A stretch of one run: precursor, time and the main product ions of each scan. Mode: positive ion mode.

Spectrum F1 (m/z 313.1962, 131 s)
strong [over 25%]: [313.1965]
weak [up to 25%]: [76.9119, 82.0000, 84.9593, 107.0484, 121.8749, 165.8118, 174.8989, 192.9095, 202.8940, 210.9198, 220.9041, 230.8884, 238.9150, 248.8988, 266.9093]

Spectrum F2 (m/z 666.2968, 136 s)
strong [over 25%]: [107.0484]
weak [up to 25%]: [76.0215, 91.9777, 116.0157, 137.0589, 137.8957, 162.0210, 175.0740, 179.0480, 205.0692, 242.1953, 291.3123, 308.0898, 317.1197, 666.2886]

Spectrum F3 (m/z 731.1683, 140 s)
strong [over 25%]: [121.0278, 158.9948, 173.0111, 177.0062, 191.0211, 201.0054, 219.0167, 233.0317, 257.0320, 261.0258, 275.0421, 317.0525, 329.0632, 331.0666, 349.0783, 377.0733, 391.0867]
weak [up to 25%]: [98.9747]

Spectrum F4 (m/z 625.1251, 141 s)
strong [over 25%]: [107.0483, 173.0111, 177.0055, 191.0211, 201.0055, 219.0165, 233.0316, 257.0316, 261.0267, 275.0422, 317.0520, 349.0777]
weak [up to 25%]: [98.9744, 108.0518, 112.9904, 131.0007, 158.9955, 331.0670]

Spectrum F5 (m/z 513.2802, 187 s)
strong [over 25%]: [95.0485, 97.0642, 111.0798, 161.0952, 175.1108, 203.1053, 231.1003, 351.2130, 495.2709, 513.2757]
weak [up to 25%]: [133.1004, 135.0798, 213.1258, 239.1055, 357.2044, 453.2575, 467.2761, 477.2628]

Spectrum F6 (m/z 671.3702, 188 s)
strong [over 25%]: [337.1602, 671.3727]
weak [up to 25%]: [91.0773, 201.8259, 357.2027, 456.3517, 457.2250]

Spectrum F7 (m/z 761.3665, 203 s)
strong [over 25%]: [683.3369, 701.3445, 761.3732]
weak [up to 25%]: [94.0807, 233.2108, 292.9686, 307.7195, 333.7822, 351.1376, 369.1501, 714.8589, 722.9034, 743.3838]

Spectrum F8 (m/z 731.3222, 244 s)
strong [over 25%]: [523.2711, 541.2796, 703.3334, 731.3232]
weak [up to 25%]: [219.0163, 237.0271, 239.0581, 241.0726, 259.0852, 277.0728, 301.0330, 559.2897, 685.3172]

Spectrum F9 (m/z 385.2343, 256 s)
strong [over 25%]: [135.0795, 147.1158, 189.1261, 223.1464, 307.2034, 325.2142, 343.2251, 367.2241, 385.2376]
weak [up to 25%]: [109.1005, 137.0951, 145.1003, 159.1160, 171.1157, 187.1101, 249.1624, 339.2294, 341.2100]

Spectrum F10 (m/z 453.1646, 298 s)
strong [over 25%]: [453.1641]
weak [up to 25%]: [95.0852, 107.0778, 107.0850, 109.1007, 135.1162, 171.1153, 173.1312, 175.1473, 187.1482, 189.1635, 227.1799, 241.1950, 253.1948, 271.2052, 407.3287, 417.3112, 435.3253]

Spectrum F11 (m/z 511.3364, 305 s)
strong [over 25%]: [511.3360]
weak [up to 25%]: [86.0420, 100.9822, 104.1063, 184.0725, 317.7795, 411.2483, 485.0662]

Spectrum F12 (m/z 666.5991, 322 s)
strong [over 25%]: [171.0128]
weak [up to 25%]: [153.0023, 155.0181, 194.0284, 391.3029, 407.2965, 643.5832]

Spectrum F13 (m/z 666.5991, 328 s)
strong [over 25%]: [171.0128]
weak [up to 25%]: [153.0024, 155.0180, 156.9972, 194.0285, 391.3030, 407.2989, 643.5831]

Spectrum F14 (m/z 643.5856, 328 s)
strong [over 25%]: [171.0127]
weak [up to 25%]: [137.0084, 153.0024, 155.0181, 181.0358, 194.0285, 333.2118, 391.3024, 407.2972, 602.4842, 643.5826]

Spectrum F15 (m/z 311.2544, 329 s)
strong [over 25%]: [135.0431, 161.0950, 311.2536]
weak [up to 25%]: [95.0849, 105.0329, 109.1006, 123.1163, 177.0534, 203.1058, 237.1096, 255.0995]

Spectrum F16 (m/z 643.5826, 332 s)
strong [over 25%]: [171.0128]
weak [up to 25%]: [153.0021, 155.0179, 194.0285, 229.0003, 391.3033, 407.2990, 602.4865, 643.5864]

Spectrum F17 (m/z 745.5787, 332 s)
strong [over 25%]: [240.9818, 254.9612, 254.9975, 256.9768, 268.9767, 270.9923, 274.9873, 325.0758]
weak [up to 25%]: [258.9926, 272.9714, 289.0024, 327.0923, 339.0909, 409.1682, 577.3527, 604.5298, 660.2847, 661.4497]

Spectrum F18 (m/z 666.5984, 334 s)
strong [over 25%]: [171.0128]
weak [up to 25%]: [153.0023, 155.0180, 194.0287, 391.3032, 407.2983, 643.5835]

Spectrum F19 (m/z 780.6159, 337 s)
strong [over 25%]: [229.0000, 433.2951, 601.4821]
weak [up to 25%]: [197.0102, 213.0049, 214.9844, 232.9956, 240.9817, 247.0105, 254.9612, 254.9971, 256.9769, 267.0891, 268.9760, 281.1033, 283.0822, 297.0987, 325.0760]

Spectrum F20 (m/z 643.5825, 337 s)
strong [over 25%]: [171.0128]
weak [up to 25%]: [153.0023, 155.0183, 194.0284, 228.2259, 230.1508, 328.2744, 391.0534, 391.3033, 636.9854, 643.5864]

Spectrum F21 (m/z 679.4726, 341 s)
strong [over 25%]: [367.2068, 679.4708]
weak [up to 25%]: [81.0696, 83.0853, 95.0849, 99.0798, 109.1007, 179.1416, 294.2131, 313.2718, 423.2322, 535.3860, 537.3716, 644.4535]

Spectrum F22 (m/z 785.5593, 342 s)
strong [over 25%]: [785.5675]
weak [up to 25%]: [197.0101, 213.0048, 214.9849, 215.9857, 216.9824, 229.0000, 229.9991, 230.9789, 230.9983, 232.9953, 234.9939, 247.0100, 281.1027, 297.0995, 349.1964, 449.2921, 769.6174]

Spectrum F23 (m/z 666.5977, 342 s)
strong [over 25%]: [171.0128]
weak [up to 25%]: [153.0023, 155.0180, 156.9977, 194.0286, 391.3035, 407.2981, 414.3201, 643.5832]

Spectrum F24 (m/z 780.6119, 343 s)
strong [over 25%]: [229.0001, 433.2951, 601.4822]
weak [up to 25%]: [197.0105, 198.9895, 213.0048, 214.9843, 232.9943, 240.9819, 247.0107, 254.9614, 254.9968, 267.0880, 268.9771, 281.1042, 283.0838, 325.0766, 747.5555]

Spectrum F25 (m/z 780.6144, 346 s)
strong [over 25%]: [228.9999, 433.2958, 601.4818]
weak [up to 25%]: [197.0101, 198.9897, 213.0051, 214.9840, 232.9940, 240.9818, 247.0103, 254.9611, 254.9969, 267.0881, 281.1037, 283.0823, 299.0782, 325.0750, 747.5574]

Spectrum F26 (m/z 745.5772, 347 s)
strong [over 25%]: [240.9818, 254.9613, 254.9976, 256.9771, 268.9766, 270.9922, 274.9875, 325.0752, 339.0913]
weak [up to 25%]: [258.9923, 272.9718, 327.0905, 409.1688, 423.1843, 493.2613, 577.3530, 661.4495, 663.4634]

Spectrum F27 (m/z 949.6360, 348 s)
strong [over 25%]: [77.0415, 91.0568, 93.0360, 105.0723, 147.1190]
weak [up to 25%]: [75.0258, 79.0207, 83.0852, 95.0154, 114.0726, 117.0721, 119.0878, 133.1031, 170.1346, 217.1969, 723.3929, 863.5329, 933.6073]

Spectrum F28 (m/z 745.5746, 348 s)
strong [over 25%]: [240.9819, 254.9613, 254.9975, 256.9767, 268.9766, 270.9923, 274.9871, 325.0752, 339.0910, 409.1683]
weak [up to 25%]: [258.9925, 272.9716, 289.0020, 423.1847, 493.2617, 577.3534, 661.4503, 663.4668]

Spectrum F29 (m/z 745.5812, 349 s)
strong [over 25%]: [240.9818, 254.9613, 254.9975, 256.9771, 268.9767, 272.9717, 274.9868, 325.0752, 339.0913, 409.1685]
weak [up to 25%]: [258.9922, 270.9922, 327.0911, 423.1841, 493.2629, 577.3572, 661.4485, 663.4659]

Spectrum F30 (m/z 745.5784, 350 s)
strong [over 25%]: [240.9819, 254.9611, 254.9974, 256.9768, 268.9767, 270.9919, 272.9716, 274.9869, 325.0751, 339.0910, 409.1689]
weak [up to 25%]: [258.9926, 327.0897, 411.1848, 423.1843, 493.2608, 577.3533, 661.4516]

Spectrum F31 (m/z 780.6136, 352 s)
strong [over 25%]: [214.9843, 229.0000, 433.2958, 601.4821]
weak [up to 25%]: [197.0101, 213.0050, 230.9798, 232.9946, 240.9812, 247.0104, 254.9615, 254.9968, 267.0885, 268.9774, 281.1031, 283.0829, 325.0742, 747.5583]

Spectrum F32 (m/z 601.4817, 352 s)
strong [over 25%]: [213.0051, 214.9845, 229.0000, 232.9950, 247.0103, 601.4820]
weak [up to 25%]: [197.0104, 198.9896, 230.9792, 231.0163, 248.9898, 252.0168, 267.0891, 281.1031, 283.0828, 297.0990, 299.0782, 435.2707]

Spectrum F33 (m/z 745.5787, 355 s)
strong [over 25%]: [240.9819, 254.9613, 254.9975, 256.9768, 268.9768, 270.9923, 274.9873, 325.0751, 339.0913]
weak [up to 25%]: [258.9924, 272.9716, 289.0027, 327.0912, 409.1686, 423.1836, 493.2626, 661.4498, 663.4661]

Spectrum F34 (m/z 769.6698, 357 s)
strong [over 25%]: [213.0050, 214.9843, 228.9999, 247.0103, 769.6677]
weak [up to 25%]: [197.0102, 198.9892, 210.9891, 223.0254, 230.9789, 232.9952, 238.0006, 248.9890, 252.0155, 267.0884, 268.9744, 281.1056, 435.2749]

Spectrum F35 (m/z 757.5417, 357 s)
strong [over 25%]: [254.9614, 254.9976, 268.9765, 270.9922, 339.0904, 423.1840, 425.1996, 509.2929]
weak [up to 25%]: [256.9765, 257.0133, 272.9716, 273.0075, 274.9872, 289.0027, 339.0538, 341.1069, 355.0866, 757.5425]

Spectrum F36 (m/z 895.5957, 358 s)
strong [over 25%]: [75.0256, 77.0416, 91.0568, 93.0360, 105.0723, 147.1190, 314.9648, 315.3054, 330.9589]
weak [up to 25%]: [79.0209, 161.1350, 169.0341, 316.9438, 328.9809, 399.0574, 569.2587, 667.3682, 737.4468]

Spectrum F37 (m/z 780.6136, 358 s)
strong [over 25%]: [214.9844, 229.0000, 433.2954, 601.4819]
weak [up to 25%]: [197.0100, 198.9897, 213.0049, 232.9946, 240.9815, 247.0107, 254.9602, 254.9973, 267.0880, 268.9753, 281.1041, 283.0839, 297.0986, 747.5613]

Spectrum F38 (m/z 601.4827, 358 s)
strong [over 25%]: [213.0052, 214.9845, 229.0000, 232.9950, 247.0105, 601.4809]
weak [up to 25%]: [197.0100, 198.9890, 217.0003, 230.9792, 248.9893, 252.0158, 267.0886, 281.1037, 283.0818, 297.0987, 299.0776, 435.2747]

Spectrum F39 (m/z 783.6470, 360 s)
strong [over 25%]: [214.9845, 229.0001, 232.9950, 247.0102]
weak [up to 25%]: [197.0104, 198.9902, 213.0050, 230.9791, 248.9886, 281.1039, 283.0821, 297.0980, 299.0778, 529.3533, 604.4811, 697.5414, 767.6176, 783.6443]

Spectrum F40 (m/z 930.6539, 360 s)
strong [over 25%]: [930.6677]
weak [up to 25%]: [75.0258, 91.0569, 93.0362, 105.0725, 147.1188, 254.9628, 300.9487, 302.9641, 314.9638, 316.9431, 316.9782, 330.9578, 385.0410, 601.4825, 737.4372, 805.5387, 807.5216]

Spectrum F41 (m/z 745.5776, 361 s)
strong [over 25%]: [240.9819, 254.9612, 254.9974, 256.9767, 268.9768, 270.9921, 274.9871, 325.0752, 339.0912, 409.1681]
weak [up to 25%]: [258.9921, 272.9716, 289.0031, 423.1835, 493.2614, 577.3567, 661.4479, 663.4642]

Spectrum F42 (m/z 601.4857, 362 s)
strong [over 25%]: [213.0050, 214.9846, 228.9999, 232.9948, 247.0103, 601.4828]
weak [up to 25%]: [197.0102, 198.9890, 210.9897, 230.9794, 231.0169, 248.9902, 252.0160, 267.0881, 281.1046, 283.0835, 297.0991, 299.0770]

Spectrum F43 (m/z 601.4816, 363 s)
strong [over 25%]: [213.0052, 214.9843, 229.0000, 247.0104, 601.4817]
weak [up to 25%]: [197.0101, 198.9897, 210.9902, 230.9787, 232.9950, 238.0009, 248.9898, 252.0154, 267.0875, 281.1033, 283.0829, 297.0985, 299.0765]

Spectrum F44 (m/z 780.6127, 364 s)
strong [over 25%]: [229.0000, 433.2956, 601.4820]
weak [up to 25%]: [197.0105, 213.0051, 214.9844, 232.9956, 240.9817, 247.0100, 248.9897, 254.9604, 254.9968, 267.0883, 268.9778, 281.1033, 283.0834, 297.0980, 325.0757]

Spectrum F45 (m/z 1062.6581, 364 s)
strong [over 25%]: [77.0414, 91.0568, 93.0361, 105.0723, 147.1187, 993.5746]
weak [up to 25%]: [75.0257, 79.0209, 95.0153, 114.0727, 117.0729, 119.0875, 161.1347, 170.1348, 666.8489, 755.3145, 923.4994, 1009.6177]

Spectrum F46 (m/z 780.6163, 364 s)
strong [over 25%]: [214.9845, 229.0001, 433.2953, 601.4822]
weak [up to 25%]: [197.0095, 213.0051, 232.9943, 240.9821, 247.0108, 254.9612, 254.9966, 267.0875, 268.9757, 281.1037, 283.0820, 325.0753, 339.0913, 747.5562]

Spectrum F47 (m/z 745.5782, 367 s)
strong [over 25%]: [240.9818, 254.9611, 254.9973, 256.9766, 268.9766, 270.9919, 272.9713, 274.9870, 325.0751, 339.0909, 409.1685]
weak [up to 25%]: [258.9923, 289.0026, 423.1844, 425.2030, 493.2618, 577.3545, 661.4472]

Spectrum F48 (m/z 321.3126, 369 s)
strong [over 25%]: [81.0695, 83.0853, 95.0850, 97.1004, 321.3159]
weak [up to 25%]: [85.0646, 88.0314, 93.0692, 107.0848, 109.1006, 111.1163, 121.1003, 123.1160, 125.1320, 135.1161, 137.1313, 149.1314, 303.3026]

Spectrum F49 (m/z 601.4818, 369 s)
strong [over 25%]: [213.0052, 214.9843, 228.9999, 232.9948, 247.0100, 601.4808]
weak [up to 25%]: [197.0105, 198.9893, 210.9888, 230.9790, 231.0156, 248.9897, 252.0155, 267.0876, 281.1026, 283.0833, 297.0976, 299.0776]

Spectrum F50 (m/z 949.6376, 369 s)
strong [over 25%]: [77.0414, 91.0567, 93.0360, 105.0723, 147.1190]
weak [up to 25%]: [75.0258, 79.0206, 83.0850, 95.0153, 114.0727, 117.0723, 133.1035, 161.1347, 170.1349, 217.1969, 315.3064, 863.5289, 933.6161]

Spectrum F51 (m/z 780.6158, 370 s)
strong [over 25%]: [214.9844, 229.0000, 433.2955, 601.4818]
weak [up to 25%]: [197.0100, 213.0049, 232.9947, 240.9818, 247.0105, 254.9603, 254.9965, 267.0885, 268.9767, 281.1023, 283.0833, 297.0973, 325.0756, 747.5588]

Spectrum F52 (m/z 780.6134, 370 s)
strong [over 25%]: [229.0001, 433.2957, 601.4825]
weak [up to 25%]: [197.0100, 213.0051, 214.9845, 232.9949, 240.9813, 247.0106, 254.9606, 254.9984, 267.0880, 268.9764, 281.1033, 283.0828, 297.0985, 325.0753, 747.5631]

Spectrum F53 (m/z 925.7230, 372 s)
strong [over 25%]: [91.0567, 93.0362, 105.0725, 147.1191, 254.9607, 254.9974, 268.9770, 270.9923, 339.0902, 602.4855, 677.4795]
weak [up to 25%]: [170.1350, 229.0004, 230.0001, 256.9774, 274.9874, 289.0041, 433.2964]

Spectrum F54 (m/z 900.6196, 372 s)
strong [over 25%]: [229.0000, 433.2957]
weak [up to 25%]: [91.0569, 147.1191, 213.0055, 214.9837, 240.9823, 247.0110, 254.9618, 254.9967, 267.0886, 281.1037, 325.0746, 339.0903, 409.1677, 493.2625, 495.2771, 579.3694]

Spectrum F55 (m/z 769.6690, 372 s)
strong [over 25%]: [213.0052, 214.9843, 229.0000, 247.0107, 769.6693]
weak [up to 25%]: [197.0101, 198.9896, 230.9804, 231.0156, 232.9950, 236.0207, 238.0009, 248.9897, 252.0161, 281.1044, 283.0842, 435.2751, 449.2899]

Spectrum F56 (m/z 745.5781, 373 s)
strong [over 25%]: [240.9818, 254.9612, 254.9974, 256.9766, 268.9766, 270.9922, 272.9717, 274.9869, 325.0750, 339.0912, 409.1682]
weak [up to 25%]: [258.9921, 289.0028, 423.1842, 493.2611, 577.3563, 661.4479, 663.4639]

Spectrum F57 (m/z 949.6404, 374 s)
strong [over 25%]: [77.0415, 91.0568, 93.0361, 105.0724, 147.1190]
weak [up to 25%]: [75.0259, 79.0207, 83.0851, 95.0154, 114.0726, 116.0520, 133.1030, 161.1354, 170.1350, 217.1974, 555.2086, 863.5253, 933.6113]

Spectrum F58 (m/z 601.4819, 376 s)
strong [over 25%]: [213.0051, 214.9846, 229.0000, 247.0107, 601.4805]
weak [up to 25%]: [197.0101, 198.9899, 230.9796, 231.0152, 232.9951, 248.9887, 252.0156, 267.0873, 281.1032, 283.0813, 297.0982, 299.0782, 435.2747]

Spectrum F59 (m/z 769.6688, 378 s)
strong [over 25%]: [213.0050, 214.9844, 229.0000, 247.0101, 769.6683]
weak [up to 25%]: [197.0100, 198.9893, 216.9999, 230.9789, 231.0158, 232.9949, 248.9896, 252.0158, 268.9762, 281.1039, 283.0824, 435.2753, 449.2923]

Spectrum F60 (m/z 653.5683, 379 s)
strong [over 25%]: [171.0127, 185.0283, 653.5676]
weak [up to 25%]: [91.0568, 153.0023, 155.0178, 167.0179, 169.0335, 193.0686, 194.0276, 217.9258, 337.2205, 389.2867, 419.2970]

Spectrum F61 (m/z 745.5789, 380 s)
strong [over 25%]: [240.9817, 254.9619, 254.9981, 256.9775, 268.9766, 270.9922, 272.9724, 274.9869, 325.0753, 409.1683]
weak [up to 25%]: [258.9926, 289.0018, 327.0913, 339.0921, 423.1840, 493.2617, 577.3559, 663.4649]

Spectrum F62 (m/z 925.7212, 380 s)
strong [over 25%]: [91.0568, 147.1191, 229.0005, 254.9612, 254.9975, 268.9766, 270.9921, 289.0027, 339.0913, 677.4817]
weak [up to 25%]: [77.0415, 105.0723, 256.9756, 257.0136, 274.9875, 433.2977, 602.4840, 925.7167]

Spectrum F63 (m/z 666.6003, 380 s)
strong [over 25%]: [171.0128]
weak [up to 25%]: [153.0024, 155.0180, 172.9920, 178.0342, 194.0286, 391.3032, 407.2977, 643.5831]

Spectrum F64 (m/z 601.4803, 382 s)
strong [over 25%]: [213.0049, 214.9843, 229.0000, 247.0103, 601.4808]
weak [up to 25%]: [197.0105, 198.9894, 230.9800, 231.0150, 232.9946, 248.9898, 252.0152, 267.0886, 281.1037, 283.0828, 297.0981, 299.0770, 317.0885]

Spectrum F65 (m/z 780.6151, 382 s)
strong [over 25%]: [229.0000, 433.2959, 601.4822]
weak [up to 25%]: [197.0103, 198.9897, 213.0049, 214.9844, 232.9947, 247.0106, 248.9899, 254.9610, 254.9977, 267.0872, 268.9757, 281.1036, 283.0821, 325.0741, 747.5613]

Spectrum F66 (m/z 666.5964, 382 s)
strong [over 25%]: [171.0128]
weak [up to 25%]: [153.0024, 155.0180, 156.9975, 172.9920, 194.0287, 391.3035, 407.2978, 643.5834]

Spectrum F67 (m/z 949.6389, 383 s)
strong [over 25%]: [77.0414, 91.0568, 93.0361, 105.0723, 147.1189]
weak [up to 25%]: [75.0258, 79.0206, 83.0852, 95.0153, 114.0727, 119.0885, 133.1030, 165.1294, 170.1348, 217.1967, 315.3044, 863.5344, 933.6072]

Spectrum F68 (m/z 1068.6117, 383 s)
strong [over 25%]: [1068.6113]
weak [up to 25%]: [91.0566, 93.0360, 147.1190, 189.7852, 213.0049, 214.9848, 219.7780, 229.0002, 247.0119, 248.7385, 274.9529, 433.2954, 457.2598, 507.6526, 601.4829, 632.6215, 821.1719]

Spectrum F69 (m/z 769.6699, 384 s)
strong [over 25%]: [213.0050, 214.9843, 229.0000, 247.0105, 769.6689]
weak [up to 25%]: [197.0101, 198.9897, 222.0063, 230.9798, 231.0160, 232.9949, 238.0007, 248.9903, 252.0166, 267.0892, 281.1037, 283.0829, 435.2745]

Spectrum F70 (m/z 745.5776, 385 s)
strong [over 25%]: [240.9820, 254.9613, 254.9975, 256.9769, 268.9768, 270.9925, 274.9872, 325.0753, 339.0913, 409.1688]
weak [up to 25%]: [258.9925, 272.9716, 289.0027, 423.1838, 493.2617, 577.3562, 661.4492, 663.4656]

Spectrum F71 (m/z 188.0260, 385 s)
strong [over 25%]: [123.9635, 146.9794, 165.0074]
weak [up to 25%]: [105.9530, 121.9654, 146.9969, 164.9902, 175.0028, 188.0231]

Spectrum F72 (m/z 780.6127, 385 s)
strong [over 25%]: [214.9846, 229.0001, 433.2960, 601.4827]
weak [up to 25%]: [197.0101, 213.0051, 230.9799, 232.9952, 240.9806, 247.0106, 248.9902, 254.9614, 254.9971, 267.0884, 281.1032, 283.0832, 297.0976, 747.5591]

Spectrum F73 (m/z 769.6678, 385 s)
strong [over 25%]: [213.0054, 214.9844, 229.0000, 232.9950, 247.0105, 769.6686]
weak [up to 25%]: [197.0103, 198.9898, 217.0009, 230.9782, 231.0163, 236.0211, 248.9898, 252.0156, 267.0898, 281.1028, 435.2766, 449.2881]

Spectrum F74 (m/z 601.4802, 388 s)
strong [over 25%]: [213.0054, 214.9845, 229.0002, 232.9947, 247.0104, 601.4811]
weak [up to 25%]: [197.0105, 198.9897, 230.9804, 231.0149, 248.9904, 252.0159, 267.0885, 281.1035, 283.0840, 297.0986, 299.0763, 435.2725]

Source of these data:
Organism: Cucumis melo
Mass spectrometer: Q Exactive
Treatment: fengycin
Material: seed radicle
Dataset: Bacterized roots 3 (missing samples)
